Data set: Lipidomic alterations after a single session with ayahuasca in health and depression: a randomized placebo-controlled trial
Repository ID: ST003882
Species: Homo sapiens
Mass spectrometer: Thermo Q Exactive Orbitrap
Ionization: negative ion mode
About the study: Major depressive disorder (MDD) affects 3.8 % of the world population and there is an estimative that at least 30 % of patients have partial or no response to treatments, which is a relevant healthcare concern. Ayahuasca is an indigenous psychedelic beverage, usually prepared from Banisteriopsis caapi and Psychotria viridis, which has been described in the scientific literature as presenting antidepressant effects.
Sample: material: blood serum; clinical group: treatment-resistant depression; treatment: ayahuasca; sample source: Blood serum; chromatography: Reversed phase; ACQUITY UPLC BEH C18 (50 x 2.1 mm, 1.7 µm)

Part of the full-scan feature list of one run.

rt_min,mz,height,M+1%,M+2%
4.21,141.0113,2.5e5,-,-
4.23,290.9059,9.5e4,-,-
4.24,140.9728,1.2e5,-,-
4.26,125.9001,1.4e5,-,-
4.26,401.2182,9.9e4,-,-
4.28,412.3429,8.9e4,-,-
4.28,118.0412,8.9e4,-,-
4.29,168.0302,9.3e4,-,-
4.29,131.0615,9.1e4,-,-
4.30,146.9592,9.6e4,-,-
4.31,301.0777,1.1e5,-,-
4.32,130.9922,1.8e5,-,-
4.32,243.1602,9.5e4,-,-
4.34,250.9816,4.6e5,-,-
4.34,307.9931,3.6e5,-,-
4.34,328.9590,3.0e5,-,-
4.34,520.2819,1.0e5,-,-
4.34,661.5272,9.7e4,-,-
4.35,490.8733,1.1e5,-,-
4.35,221.9995,9.1e4,-,-
4.36,268.9015,3.1e5,-,-
4.36,493.3385,9.2e4,-,-
4.37,278.0008,3.6e5,-,-
4.39,125.8999,1.2e5,-,-
4.39,452.0726,9.6e4,-,-
4.40,141.0115,2.5e5,-,-
4.40,331.1399,1.5e5,-,-
4.40,223.7982,1.4e5,-,-
4.40,140.9722,1.2e5,-,-
4.41,452.2784,3.4e5,27,-
4.41,245.9971,1.2e5,-,-
4.41,313.1650,1.1e5,-,-
4.42,221.8004,1.1e5,-,-
4.43,216.0043,1.5e5,-,-
4.43,359.1710,1.4e5,-,-
4.43,215.1653,9.3e4,-,-
4.45,505.2636,2.7e5,-,-
4.45,136.8631,1.2e5,-,-
4.45,137.0246,1.0e5,-,-
4.45,270.2525,9.3e4,-,-
